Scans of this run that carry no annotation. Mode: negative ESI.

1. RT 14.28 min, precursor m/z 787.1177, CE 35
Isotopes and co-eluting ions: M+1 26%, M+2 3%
# intense
426.895, 445.151
# moderate
241.102, 314.901, 464.978, 545.280, 624.968, 699.311, 767.992, 768.905

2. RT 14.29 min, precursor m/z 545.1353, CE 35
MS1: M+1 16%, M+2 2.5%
# intense
203.033, 205.034, 343.083, 412.955
# moderate
204.060, 333.322, 443.210, 449.310, 467.226, 529.285

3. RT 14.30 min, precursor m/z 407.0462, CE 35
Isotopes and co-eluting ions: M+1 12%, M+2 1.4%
# intense
203.044, 204.034
# faint
138.179, 199.094, 276.996, 288.098, 319.022, 364.236, 369.338, 390.279

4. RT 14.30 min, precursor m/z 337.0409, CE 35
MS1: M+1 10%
# intense
277.211
# faint
112.931, 115.032, 127.090, 138.910, 156.979, 174.034, 175.115, 203.182, 221.079

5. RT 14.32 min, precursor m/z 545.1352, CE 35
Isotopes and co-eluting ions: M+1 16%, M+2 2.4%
# intense
203.021, 205.141, 343.180, 413.110
# moderate
204.020, 443.270, 456.969, 485.004, 529.367
# faint
305.130

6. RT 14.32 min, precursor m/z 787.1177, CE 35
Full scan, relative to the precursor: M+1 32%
# intense
427.024, 445.061
# moderate
469.240, 582.970, 653.176, 769.489
# faint
301.183, 315.122, 515.528, 766.750

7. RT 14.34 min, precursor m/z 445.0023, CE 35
# intense
202.977
# faint
240.893

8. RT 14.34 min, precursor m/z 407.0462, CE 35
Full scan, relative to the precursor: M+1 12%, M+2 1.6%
# intense
204.018, 389.246
# moderate
184.126, 202.807, 276.062, 287.162, 292.244, 319.160, 377.674, 379.382

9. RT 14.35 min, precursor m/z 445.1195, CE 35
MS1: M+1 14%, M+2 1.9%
# intense
203.060
# faint
240.942

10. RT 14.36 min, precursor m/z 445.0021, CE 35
# intense
203.041
# faint
240.970

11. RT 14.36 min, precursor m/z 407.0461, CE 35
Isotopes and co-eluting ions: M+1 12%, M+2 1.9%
# intense
202.944, 203.928, 389.381
# moderate
233.055, 245.074, 246.062, 274.041, 318.125, 372.255, 390.393

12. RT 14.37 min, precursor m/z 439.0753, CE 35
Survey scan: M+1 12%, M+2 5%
# intense
305.131, 341.140
# moderate
242.911, 245.107, 421.053
# faint
196.918, 199.160, 238.978, 287.244, 392.973

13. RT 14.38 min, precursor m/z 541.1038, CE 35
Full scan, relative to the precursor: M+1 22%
# intense
333.061, 336.203, 365.114, 378.078, 379.310, 469.186, 523.369
# moderate
319.144

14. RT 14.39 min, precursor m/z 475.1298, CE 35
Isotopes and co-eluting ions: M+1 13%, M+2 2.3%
# intense
132.945, 328.264, 385.167, 430.872, 455.202
# moderate
235.000, 285.050, 387.153, 395.165, 403.449

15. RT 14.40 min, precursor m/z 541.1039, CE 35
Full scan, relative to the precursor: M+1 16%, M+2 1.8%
# intense
199.044, 349.304, 360.882, 395.262
# moderate
216.972, 318.954, 358.906, 430.085

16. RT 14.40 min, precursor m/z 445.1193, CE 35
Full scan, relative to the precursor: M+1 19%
# intense
203.056
# faint
241.064, 341.111, 427.037

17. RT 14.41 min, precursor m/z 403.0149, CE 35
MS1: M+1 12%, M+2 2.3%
# intense
225.015, 287.093, 315.186, 359.231
# moderate
212.943, 226.912, 243.151, 271.126, 285.203, 331.109

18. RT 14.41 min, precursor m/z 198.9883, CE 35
# intense
154.911

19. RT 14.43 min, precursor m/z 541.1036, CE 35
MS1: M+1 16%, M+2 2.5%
# intense
198.978
# faint
154.933

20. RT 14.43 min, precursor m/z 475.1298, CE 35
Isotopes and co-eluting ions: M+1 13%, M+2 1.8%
# intense
430.996
# moderate
133.038, 236.965, 385.176, 387.065
# faint
283.308, 369.094, 413.284, 429.447, 443.266

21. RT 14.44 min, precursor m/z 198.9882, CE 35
# intense
154.875

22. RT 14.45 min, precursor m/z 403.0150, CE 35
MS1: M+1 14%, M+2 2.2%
# intense
199.001, 385.044
# moderate
226.906, 246.865, 257.063, 296.972, 299.933, 305.266, 314.703, 359.204

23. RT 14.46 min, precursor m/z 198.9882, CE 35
# intense
154.924

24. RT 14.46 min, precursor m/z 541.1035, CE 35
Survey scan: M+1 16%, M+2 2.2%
# intense
199.030, 200.032
# moderate
154.959
# faint
155.966, 275.720, 444.092, 498.357, 523.915

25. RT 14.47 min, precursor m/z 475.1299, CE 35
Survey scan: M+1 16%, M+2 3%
# intense
430.903
# moderate
236.987, 387.141
# faint
132.905, 198.764, 275.069, 325.031, 341.209, 385.248, 395.191

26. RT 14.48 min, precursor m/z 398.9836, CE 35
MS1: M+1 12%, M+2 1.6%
# intense
199.023
# moderate
154.893
# faint
136.970, 311.076, 355.137

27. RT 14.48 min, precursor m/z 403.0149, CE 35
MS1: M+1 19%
# intense
287.238, 359.148
# moderate
191.163, 273.312, 285.060, 297.255, 305.243, 315.076, 347.049, 385.083

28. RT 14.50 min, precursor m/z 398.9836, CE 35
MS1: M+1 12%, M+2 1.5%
# intense
199.006
# moderate
155.008
# faint
136.915

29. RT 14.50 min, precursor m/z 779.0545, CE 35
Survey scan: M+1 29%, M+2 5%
# intense
237.062, 349.311, 437.113, 747.882, 760.946
# moderate
321.086, 474.933, 646.333, 662.896, 719.650

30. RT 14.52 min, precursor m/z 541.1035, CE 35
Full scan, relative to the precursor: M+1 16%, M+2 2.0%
# intense
198.983, 200.125, 201.082
# moderate
343.001
# faint
154.919, 304.951, 351.086, 369.196, 408.921, 453.250

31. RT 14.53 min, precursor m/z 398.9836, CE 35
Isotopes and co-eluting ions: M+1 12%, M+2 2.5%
# intense
198.922
# moderate
154.997
# faint
137.014

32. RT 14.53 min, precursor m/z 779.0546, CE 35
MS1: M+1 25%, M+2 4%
# intense
436.965, 681.314, 737.252
# moderate
233.230, 349.101, 417.233, 719.452, 747.067, 761.301
# faint
393.226

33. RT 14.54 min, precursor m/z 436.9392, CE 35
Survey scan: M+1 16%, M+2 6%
# intense
236.935
# faint
154.997, 192.898, 198.998, 393.130

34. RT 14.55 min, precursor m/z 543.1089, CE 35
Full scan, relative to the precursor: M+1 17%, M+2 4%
# intense
198.995, 201.102
# moderate
199.935, 343.041, 445.032
# faint
309.283, 409.104, 439.111, 463.532, 525.434

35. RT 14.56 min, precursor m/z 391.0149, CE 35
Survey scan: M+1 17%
# intense
191.071, 198.924
# moderate
155.059, 256.998, 287.076, 373.074
# faint
275.114, 303.109, 331.072, 363.232

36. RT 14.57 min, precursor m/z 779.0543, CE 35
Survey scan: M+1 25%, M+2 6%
# intense
436.923, 747.379
# moderate
236.962, 392.957, 482.971, 578.353, 601.870, 729.062, 735.660, 737.377

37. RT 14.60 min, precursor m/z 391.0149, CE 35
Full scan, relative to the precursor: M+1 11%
# intense
190.962, 199.021
# moderate
154.979, 257.046, 287.044, 373.162
# faint
152.916, 212.916, 243.091, 303.051

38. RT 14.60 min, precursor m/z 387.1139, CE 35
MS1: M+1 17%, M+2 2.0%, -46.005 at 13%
# intense
341.174
# moderate
271.062
# faint
282.957, 299.016, 369.065

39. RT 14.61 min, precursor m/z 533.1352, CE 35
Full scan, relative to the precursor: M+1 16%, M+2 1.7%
# intense
313.140, 444.895, 461.283
# moderate
442.667, 450.264

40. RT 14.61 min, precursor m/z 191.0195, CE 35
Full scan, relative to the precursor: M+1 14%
# intense
110.925
# moderate
172.922
# faint
129.023

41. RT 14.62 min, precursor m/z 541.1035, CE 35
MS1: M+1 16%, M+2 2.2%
# intense
198.923, 200.020, 201.044, 444.922
# moderate
155.094, 343.335, 351.047
# faint
455.093, 477.066, 524.997

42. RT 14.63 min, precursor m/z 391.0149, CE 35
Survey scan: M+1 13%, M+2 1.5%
# intense
191.081, 198.961
# moderate
136.932, 155.019, 286.810, 303.186
# faint
217.166, 301.032, 311.012, 373.208

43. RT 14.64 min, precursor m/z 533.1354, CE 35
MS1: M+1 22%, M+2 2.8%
# intense
257.019, 435.060, 441.019
# moderate
442.902, 445.022

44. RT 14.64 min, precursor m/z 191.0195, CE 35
# intense
110.880
# moderate
172.973
# faint
129.026, 130.902

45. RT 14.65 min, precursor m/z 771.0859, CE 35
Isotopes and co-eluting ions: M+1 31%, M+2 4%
# intense
339.253, 429.035, 727.007
# moderate
411.062, 539.330, 590.933, 672.992
# faint
294.959, 348.999, 579.129

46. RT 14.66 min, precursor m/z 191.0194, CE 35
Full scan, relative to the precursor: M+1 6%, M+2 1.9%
# intense
110.964
# moderate
172.914
# faint
128.890, 130.845

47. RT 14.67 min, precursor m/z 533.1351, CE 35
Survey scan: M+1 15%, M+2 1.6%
# intense
333.282, 371.232, 403.251, 427.172, 435.131, 441.192, 515.080

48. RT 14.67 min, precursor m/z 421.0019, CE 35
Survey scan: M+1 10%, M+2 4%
# intense
191.001
# moderate
220.968
# faint
172.866, 317.111, 377.044, 402.980

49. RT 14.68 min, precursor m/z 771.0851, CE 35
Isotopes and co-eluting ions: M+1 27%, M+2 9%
# intense
363.212, 411.099, 429.118
# moderate
338.824, 445.696, 459.322, 503.480, 525.471, 541.558, 735.626

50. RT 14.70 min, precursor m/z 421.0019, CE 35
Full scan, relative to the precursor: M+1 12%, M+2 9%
# intense
191.034
# faint
221.008, 317.067, 376.999, 402.840

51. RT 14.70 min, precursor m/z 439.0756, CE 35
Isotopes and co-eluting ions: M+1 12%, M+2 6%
# intense
239.047, 335.067
# moderate
228.895, 236.993, 258.977, 333.982, 341.004, 393.945, 419.796, 421.161

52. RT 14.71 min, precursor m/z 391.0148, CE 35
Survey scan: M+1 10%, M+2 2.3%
# intense
191.147, 192.044, 217.043, 288.267, 345.971, 347.961
# moderate
198.809, 199.999, 218.199, 329.751

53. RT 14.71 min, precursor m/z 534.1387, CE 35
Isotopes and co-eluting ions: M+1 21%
# intense
341.930, 435.909, 517.165
# moderate
224.836, 282.096, 353.060, 365.094, 444.110, 445.303

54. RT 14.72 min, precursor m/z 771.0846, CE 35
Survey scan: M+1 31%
# intense
411.130, 429.146, 673.135
# moderate
339.410, 571.127, 579.187, 580.757
# faint
547.053, 628.795

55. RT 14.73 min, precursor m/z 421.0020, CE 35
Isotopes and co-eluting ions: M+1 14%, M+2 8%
# intense
191.085
# faint
173.009, 220.942, 403.068

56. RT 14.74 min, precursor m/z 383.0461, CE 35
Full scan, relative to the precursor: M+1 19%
# intense
191.100, 207.262, 235.258, 270.894, 278.940, 297.081, 339.142, 341.145, 363.944, 365.088

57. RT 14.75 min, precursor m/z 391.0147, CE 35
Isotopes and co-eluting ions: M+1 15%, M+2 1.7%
# intense
190.999, 192.062, 199.022, 216.955, 258.105, 348.057, 374.189
# moderate
200.028, 217.914, 218.937

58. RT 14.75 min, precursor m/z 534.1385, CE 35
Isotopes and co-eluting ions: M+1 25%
# intense
436.001
# moderate
342.000
# faint
297.860, 392.044, 395.140, 414.325, 430.047, 444.197, 472.960, 498.212

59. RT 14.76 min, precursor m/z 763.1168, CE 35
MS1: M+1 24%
# intense
402.990, 421.097, 570.728
# moderate
730.475
# faint
631.141

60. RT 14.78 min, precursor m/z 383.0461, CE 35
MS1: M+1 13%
# intense
314.176, 341.228, 349.112
# moderate
129.093, 207.126, 241.091, 295.125, 348.392, 364.969
# faint
271.269

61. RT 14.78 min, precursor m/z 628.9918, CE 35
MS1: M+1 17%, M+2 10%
# intense
437.023
# moderate
229.062, 332.894, 436.090, 437.974, 512.901
# faint
429.022, 453.079, 525.076, 585.201

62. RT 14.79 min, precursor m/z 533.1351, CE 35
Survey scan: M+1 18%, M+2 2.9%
# intense
436.014
# moderate
341.921, 394.975
# faint
237.866, 333.900, 340.913, 403.099, 418.414, 516.025, 516.908

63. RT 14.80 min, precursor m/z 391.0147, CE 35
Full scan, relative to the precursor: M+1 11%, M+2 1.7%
# intense
190.961, 217.110, 218.117
# moderate
192.028, 200.224, 304.027, 345.961, 348.042, 374.108
# faint
257.997

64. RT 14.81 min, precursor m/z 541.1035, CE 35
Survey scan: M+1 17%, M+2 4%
# intense
199.013
# moderate
154.880

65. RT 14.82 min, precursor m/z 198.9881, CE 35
# intense
154.892

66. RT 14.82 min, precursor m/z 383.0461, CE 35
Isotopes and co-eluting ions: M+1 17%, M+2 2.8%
# intense
341.320
# moderate
112.857, 199.223, 252.999, 285.269, 329.365, 348.383, 365.149
# faint
323.189

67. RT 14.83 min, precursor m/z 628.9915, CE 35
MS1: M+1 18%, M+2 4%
# intense
437.143
# moderate
332.940, 429.093, 436.491, 525.344, 541.043
# faint
228.764, 494.106, 531.416, 611.099

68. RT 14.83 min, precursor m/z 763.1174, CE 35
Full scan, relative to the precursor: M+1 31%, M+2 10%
# intense
421.053, 745.241
# moderate
571.194

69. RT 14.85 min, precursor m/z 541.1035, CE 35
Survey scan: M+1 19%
# intense
198.994
# moderate
155.010
# faint
309.387, 349.048, 361.241, 424.397

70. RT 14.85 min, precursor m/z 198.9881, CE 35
# intense
154.970

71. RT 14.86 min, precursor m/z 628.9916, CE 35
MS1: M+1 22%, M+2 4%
# intense
437.072
# moderate
611.184
# faint
191.103, 286.938, 333.029, 393.274, 435.959, 525.386, 530.874, 585.956

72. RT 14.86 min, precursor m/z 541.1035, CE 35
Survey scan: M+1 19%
# intense
199.020, 200.040, 443.910
# moderate
298.195, 341.981, 348.937, 351.706
# faint
154.885, 156.088, 496.304

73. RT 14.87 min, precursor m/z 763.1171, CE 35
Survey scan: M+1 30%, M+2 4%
# intense
421.011, 571.009, 745.402
# moderate
259.210, 333.955, 359.033

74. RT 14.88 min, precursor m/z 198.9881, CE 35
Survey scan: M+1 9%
# intense
154.928

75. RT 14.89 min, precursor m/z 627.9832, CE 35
# intense
394.781, 436.177, 438.040, 538.209, 566.339
# moderate
435.224, 474.494, 584.018, 597.412, 610.197

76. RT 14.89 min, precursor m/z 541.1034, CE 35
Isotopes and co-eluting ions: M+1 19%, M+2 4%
# intense
198.949, 443.934
# moderate
154.991, 199.971, 350.016
# faint
311.909, 342.134, 361.313, 410.105, 460.233

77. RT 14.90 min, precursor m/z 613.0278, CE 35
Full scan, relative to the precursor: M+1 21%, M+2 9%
# intense
421.114
# faint
317.151, 402.984, 405.177, 509.109

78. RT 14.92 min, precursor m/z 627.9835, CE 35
# intense
221.091, 435.767, 607.242, 609.282
# moderate
199.190, 434.698, 436.431, 489.304, 538.899, 610.078

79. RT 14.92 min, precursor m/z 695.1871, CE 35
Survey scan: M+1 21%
# intense
503.045, 568.171
# moderate
408.304, 460.825, 465.043, 504.747, 651.370, 676.504
# faint
353.117

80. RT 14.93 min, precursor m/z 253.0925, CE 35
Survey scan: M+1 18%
# intense
207.177
# moderate
151.043, 208.977, 235.004
# faint
110.994, 121.024, 143.086, 183.141, 191.029, 195.108

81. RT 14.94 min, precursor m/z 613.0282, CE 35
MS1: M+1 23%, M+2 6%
# intense
421.042
# faint
317.138, 403.072, 515.335, 583.571, 594.269, 595.040

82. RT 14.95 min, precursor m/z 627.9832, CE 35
# intense
435.239, 511.330, 610.446
# moderate
436.191, 438.441, 609.287

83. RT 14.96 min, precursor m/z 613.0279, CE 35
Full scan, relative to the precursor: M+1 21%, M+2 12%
# intense
421.037
# faint
317.110, 403.071, 421.663, 515.358

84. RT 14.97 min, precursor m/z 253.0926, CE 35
# intense
207.042
# moderate
166.950
# faint
120.977, 137.107, 151.127, 164.201, 164.920, 193.181, 209.014, 235.221

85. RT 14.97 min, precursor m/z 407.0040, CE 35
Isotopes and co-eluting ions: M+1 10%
# intense
233.096, 303.055, 389.059
# moderate
275.024
# faint
191.011, 191.936, 198.995, 285.069, 345.116, 346.861

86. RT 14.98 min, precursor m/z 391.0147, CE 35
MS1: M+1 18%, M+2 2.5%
# intense
191.073, 217.026
# moderate
199.011, 373.182
# faint
216.015, 259.108, 328.997, 344.065, 347.032, 372.284

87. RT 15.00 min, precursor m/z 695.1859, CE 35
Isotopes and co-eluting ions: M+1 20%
# intense
460.554, 503.146, 632.619, 647.727
# moderate
397.204, 484.244, 501.030, 532.865, 651.661

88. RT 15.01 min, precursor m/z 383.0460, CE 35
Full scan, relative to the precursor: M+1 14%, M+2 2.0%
# intense
191.994, 296.104, 337.931
# moderate
208.161, 286.006, 323.126, 340.050, 342.347, 348.409, 364.996

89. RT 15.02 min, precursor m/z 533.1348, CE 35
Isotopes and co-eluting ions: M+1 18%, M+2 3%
# intense
232.957, 429.161, 489.198, 515.055, 515.948
# moderate
377.850

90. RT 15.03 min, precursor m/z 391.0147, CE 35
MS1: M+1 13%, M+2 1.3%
# intense
191.001, 217.038
# moderate
110.993, 199.026, 216.164, 373.080
# faint
154.902, 179.910, 192.106, 329.299

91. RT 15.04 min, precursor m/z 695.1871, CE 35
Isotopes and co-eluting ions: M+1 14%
# intense
502.957, 563.486, 594.939
# moderate
397.825, 609.567, 677.224
# faint
621.542

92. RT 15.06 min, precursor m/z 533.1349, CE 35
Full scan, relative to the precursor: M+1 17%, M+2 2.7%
# intense
515.058
# moderate
341.018, 403.277, 411.285, 435.358, 458.038

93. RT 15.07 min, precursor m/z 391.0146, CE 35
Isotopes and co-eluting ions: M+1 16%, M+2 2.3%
# intense
190.969, 217.062
# moderate
216.058
# faint
110.944, 154.990, 172.904, 199.021, 258.996, 372.312, 373.227

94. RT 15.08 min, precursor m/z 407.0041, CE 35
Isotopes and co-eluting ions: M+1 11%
# intense
303.093, 389.158
# moderate
233.108, 275.124
# faint
188.939, 199.008, 250.985, 285.028, 345.129, 371.133

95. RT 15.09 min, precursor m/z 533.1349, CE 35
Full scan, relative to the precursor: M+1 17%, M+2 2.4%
# intense
426.947, 434.825, 516.038
# moderate
428.942, 515.221
# faint
280.864

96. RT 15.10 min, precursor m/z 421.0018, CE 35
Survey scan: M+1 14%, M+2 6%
# intense
190.987
# faint
172.904, 402.995

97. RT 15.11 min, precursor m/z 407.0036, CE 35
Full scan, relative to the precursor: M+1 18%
# intense
303.027, 389.071
# moderate
233.062, 275.077
# faint
198.981, 242.941, 285.025, 329.016, 347.012, 371.085

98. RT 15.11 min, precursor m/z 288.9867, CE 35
# intense
191.031

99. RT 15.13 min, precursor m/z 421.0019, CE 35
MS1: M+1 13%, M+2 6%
# intense
190.982
# faint
172.970, 402.973

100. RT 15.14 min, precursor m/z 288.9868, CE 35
# intense
191.030
# faint
243.148

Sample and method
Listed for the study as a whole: Petroselinum crispum, blank sample
Instrument: LTQ-FT (Thermo Fisher Scientific)
Sample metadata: cultivar: Paramount; tissue: root; organism: Petroselinum crispum; treatment: cultivation shelf grown, 15N labeled
Data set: LC-MS analysis of parsley
